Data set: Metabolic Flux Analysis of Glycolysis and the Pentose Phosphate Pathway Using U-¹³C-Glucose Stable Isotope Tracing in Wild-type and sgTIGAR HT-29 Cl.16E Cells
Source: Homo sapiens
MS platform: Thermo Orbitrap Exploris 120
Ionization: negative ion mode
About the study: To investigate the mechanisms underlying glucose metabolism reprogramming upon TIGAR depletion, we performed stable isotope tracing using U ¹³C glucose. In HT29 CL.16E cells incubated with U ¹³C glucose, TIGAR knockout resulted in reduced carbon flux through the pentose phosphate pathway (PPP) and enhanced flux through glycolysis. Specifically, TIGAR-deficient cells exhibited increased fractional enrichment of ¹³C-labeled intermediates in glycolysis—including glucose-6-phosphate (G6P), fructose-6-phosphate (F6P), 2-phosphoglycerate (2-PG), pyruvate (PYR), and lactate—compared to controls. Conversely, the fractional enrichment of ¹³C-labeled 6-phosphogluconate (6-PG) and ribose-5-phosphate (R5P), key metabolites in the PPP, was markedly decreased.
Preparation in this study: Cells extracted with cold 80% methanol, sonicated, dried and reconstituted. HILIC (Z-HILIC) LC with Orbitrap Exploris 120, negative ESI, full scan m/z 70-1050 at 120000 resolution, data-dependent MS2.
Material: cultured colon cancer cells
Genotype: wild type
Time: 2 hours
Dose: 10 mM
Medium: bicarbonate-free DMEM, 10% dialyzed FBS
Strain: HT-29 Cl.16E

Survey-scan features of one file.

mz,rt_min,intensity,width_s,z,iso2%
91.0505,4.68,4.6e5,7,-,-
399.0050,4.68,3.3e5,3,-,-
428.2150,4.68,2.2e5,4,-,-
402.1646,4.68,2.0e5,3,-,-
274.9915,4.68,1.9e5,2,-,-
213.0493,4.68,1.2e6,2,1,8
70.0299,4.68,7.4e5,3,1,12
137.0357,4.68,5.3e5,3,-,-
93.0458,4.68,3.5e5,5,-,-
819.2290,4.68,3.2e5,2,1,-
784.1500,4.68,3.1e5,4,1,-
644.1290,4.68,3.1e5,2,1,-
253.0094,4.68,2.6e5,3,-,-
257.0432,4.68,2.6e5,3,-,-
295.1024,4.68,2.4e5,2,-,-
634.1583,4.68,2.0e5,2,-,-
166.0438,4.68,1.7e5,3,-,-
398.1197,4.69,1.9e6,3,1,-
95.0251,4.69,1.4e6,3,1,9
107.0454,4.69,1.4e6,1,-,-
388.1490,4.69,1.2e6,2,1,12
134.0563,4.69,8.6e5,2,1,27
573.2195,4.69,8.5e5,2,1,-
152.9958,4.69,6.9e5,3,-,-
171.0064,4.69,6.8e5,3,-,-
76.0314,4.69,6.6e5,1,-,-
425.0807,4.69,5.6e5,5,-,-
288.0917,4.69,5.5e5,2,1,-
153.0282,4.69,4.3e5,2,-,-
198.0132,4.69,4.0e5,2,-,-
71.0251,4.69,3.8e5,2,-,-
116.0458,4.69,3.4e5,2,-,-
234.9989,4.69,3.0e5,3,-,-
324.0831,4.69,2.7e5,2,-,-
552.1551,4.69,2.2e5,3,-,-
147.0299,4.69,1.8e5,3,-,-
267.0711,4.69,1.8e5,2,-,-
130.0510,4.69,1.8e5,8,-,-
132.0433,4.69,1.7e5,2,-,-
655.2227,4.69,6.4e5,2,1,-
737.2257,4.69,5.6e5,2,1,-
78.9590,4.69,5.2e5,3,-,-
168.0431,4.69,4.4e5,2,-,-
292.0723,4.69,2.9e5,2,-,-
111.0200,4.69,2.7e5,3,-,-
92.0345,4.69,2.1e5,11,-,-
348.0652,4.69,1.8e5,2,-,-
245.0755,4.70,1.8e6,2,1,-
184.0591,4.70,6.8e5,4,-,-
112.0517,4.70,6.0e5,7,-,-
228.0642,4.70,5.7e5,3,-,-
275.0965,4.70,3.0e5,2,-,-
245.0900,4.70,2.7e5,3,-,-
243.0769,4.70,2.3e5,3,-,-
248.0856,4.70,2.2e5,2,-,-
197.0220,4.70,2.1e5,3,-,-
229.0806,4.70,2.6e5,3,-,-
607.1471,4.70,2.3e5,2,-,-
427.0874,4.70,1.8e5,5,2,-
259.0677,4.70,1.8e5,2,-,-
84.0455,4.71,5.6e5,3,-,-
364.1482,4.71,2.9e5,2,-,-
359.1589,4.71,2.5e5,2,-,-
298.0310,4.71,2.0e5,2,-,-
424.5791,4.71,1.7e6,5,-,-
240.0601,4.71,2.9e5,2,-,-
435.5700,4.71,2.4e5,5,2,-
201.0492,4.71,2.1e5,2,-,-
159.0023,4.71,2.0e5,4,-,-
443.1413,4.71,1.7e5,2,-,-
192.0229,4.71,7.0e5,2,-,-
237.0800,4.71,5.1e5,2,-,-
282.0901,4.71,3.7e5,3,1,-
209.1547,4.71,3.4e5,6,-,-
187.0417,4.71,2.7e5,5,-,-
284.0968,4.71,2.7e5,3,-,-
525.1442,4.71,1.7e5,2,-,-
144.0278,4.72,3.8e5,4,-,-
122.0724,4.72,3.7e5,5,-,-
202.0788,4.72,1.3e6,5,1,-
446.1515,4.72,8.9e5,3,1,9
232.0570,4.72,3.8e5,2,-,-
395.0658,4.72,3.0e5,3,-,-
217.0637,4.72,2.3e5,2,-,-
72.0091,4.73,1.9e6,3,-,-
192.0230,4.73,9.3e5,2,-,-
458.1918,4.73,5.4e5,2,-,-
477.0690,4.73,3.4e5,3,-,-
522.0904,4.73,2.4e5,2,-,-
604.0936,4.73,2.0e5,2,1,-
440.0874,4.73,1.8e5,2,-,-
520.1883,4.74,1.1e6,2,1,10
350.0445,4.74,4.0e5,5,1,10
268.0415,4.74,3.2e5,5,1,-
377.0855,4.74,2.2e5,2,-,-
341.1089,4.74,2.1e5,4,-,-
416.1442,4.74,1.8e5,2,-,-
203.0230,4.74,1.8e5,2,-,-
641.0750,4.74,1.8e5,2,-,-
432.0476,4.74,4.7e5,4,-,-
404.1046,4.74,4.6e5,6,-,-
161.9939,4.74,3.0e5,4,-,-
559.0721,4.74,2.6e5,3,-,-
143.9914,4.75,1.8e5,1,-,-
201.0255,4.75,1.1e6,5,-,-
475.1668,4.75,2.6e5,3,-,-
479.1449,4.75,2.0e5,3,1,-
146.9660,4.76,1.7e6,1,-,-
415.1458,4.76,7.3e5,3,1,-
514.0506,4.76,3.5e5,4,1,-
194.9058,4.76,3.0e5,3,-,-
596.0539,4.76,2.5e5,4,1,-
116.9286,4.76,7.6e5,3,-,-
702.0183,4.76,2.3e5,4,-,-
160.9355,4.76,2.1e5,4,-,-
678.0568,4.76,1.7e5,4,-,-
161.0455,4.76,1.2e6,1,-,-
478.1414,4.76,1.1e6,3,-,-
87.0087,4.76,4.7e5,1,-,-
451.1224,4.76,2.9e5,3,1,28
172.9579,4.76,2.2e5,5,-,-
112.0517,4.77,4.9e5,2,-,-
102.0561,4.78,1.3e6,5,-,-
311.1088,4.79,1.3e6,2,1,-
118.0510,4.79,1.2e6,2,1,-
116.9286,4.79,1.0e6,1,-,-
131.0463,4.79,9.7e5,3,-,-
319.1357,4.79,6.8e5,2,-,-
284.0987,4.79,4.1e5,3,1,-
308.0988,4.79,1.3e6,2,1,-
367.1053,4.79,6.6e5,3,-,-
85.0295,4.79,6.1e5,3,-,-
317.1289,4.79,5.3e5,2,1,-
106.0420,4.79,4.6e5,4,-,-
72.9931,4.79,1.9e5,4,-,-
147.0299,4.79,1.9e5,3,-,-
903.0058,4.79,1.7e5,6,-,-
165.0405,4.80,1.7e6,2,-,-
107.0454,4.80,1.6e6,1,-,-
105.0387,4.80,1.1e6,2,-,-
145.0619,4.80,9.3e5,2,-,-
159.0299,4.80,9.3e5,2,1,-
99.0088,4.80,8.2e5,2,-,-
656.9967,4.80,6.5e5,15,-,-
76.0314,4.80,6.4e5,2,-,-
89.0244,4.80,6.4e5,4,-,-
90.0188,4.80,6.0e5,3,-,-
101.0244,4.80,4.9e5,3,-,-
97.0295,4.80,3.6e5,2,-,-
71.0138,4.80,3.2e5,2,-,-
193.0353,4.80,2.7e5,3,-,-
113.0244,4.80,2.2e5,2,-,-
119.0350,4.80,2.0e5,2,-,-
408.1623,4.80,1.8e5,2,-,-
844.9636,4.80,1.7e5,3,-,-
366.1089,4.80,1.7e5,2,-,-
203.0866,4.80,7.5e5,3,-,-
125.0244,4.80,7.4e5,2,1,-
410.9873,4.80,5.5e5,20,-,-
91.0505,4.80,4.3e5,7,-,-
158.9391,4.80,3.5e5,6,-,-
137.0357,4.80,3.4e5,3,-,-
85.0043,4.80,3.0e5,38,-,-
222.0619,4.80,2.3e5,2,-,-
696.9891,4.80,2.3e5,6,1,-
263.0125,4.80,2.1e5,20,-,-
83.0138,4.80,2.0e5,2,-,-
103.0037,4.80,2.0e5,2,-,-
195.0510,4.81,1.5e6,3,-,-
177.0405,4.81,1.1e6,2,-,-
359.1195,4.81,1.1e6,3,1,5
117.0194,4.81,1.1e6,3,-,-
469.0292,4.81,7.7e5,20,-,-
146.9660,4.81,6.5e5,1,-,-
738.9998,4.81,5.9e5,8,1,-
633.0354,4.81,4.5e5,20,-,-
821.0028,4.81,3.7e5,5,1,-
116.9725,4.81,3.3e5,5,-,-
509.0218,4.81,3.3e5,19,1,-
129.0194,4.81,2.8e5,3,-,-
203.0822,4.81,2.3e5,2,-,-
590.9675,4.81,2.1e5,19,-,-
82.9541,4.81,1.7e5,6,-,-
387.0262,4.81,1.2e6,21,-,-
551.0324,4.81,5.7e5,20,1,-
574.9936,4.81,5.5e5,19,1,-
345.0155,4.81,3.8e5,20,-,-
427.0186,4.81,2.9e5,20,-,-
290.0882,4.81,2.2e5,3,1,-
614.9861,4.81,2.0e5,19,-,-
715.0385,4.81,1.7e5,12,-,-
305.0231,4.81,1.6e6,21,-,-
492.9905,4.81,4.3e5,19,1,-
131.0350,4.81,4.0e5,2,-,-
672.9706,4.81,1.9e5,19,1,-
201.0255,4.82,1.2e6,4,-,-
112.0517,4.82,5.4e5,3,-,-
278.9814,4.82,2.6e5,4,-,-
778.9921,4.82,1.7e5,7,-,-
74.0248,4.84,9.0e5,3,-,-
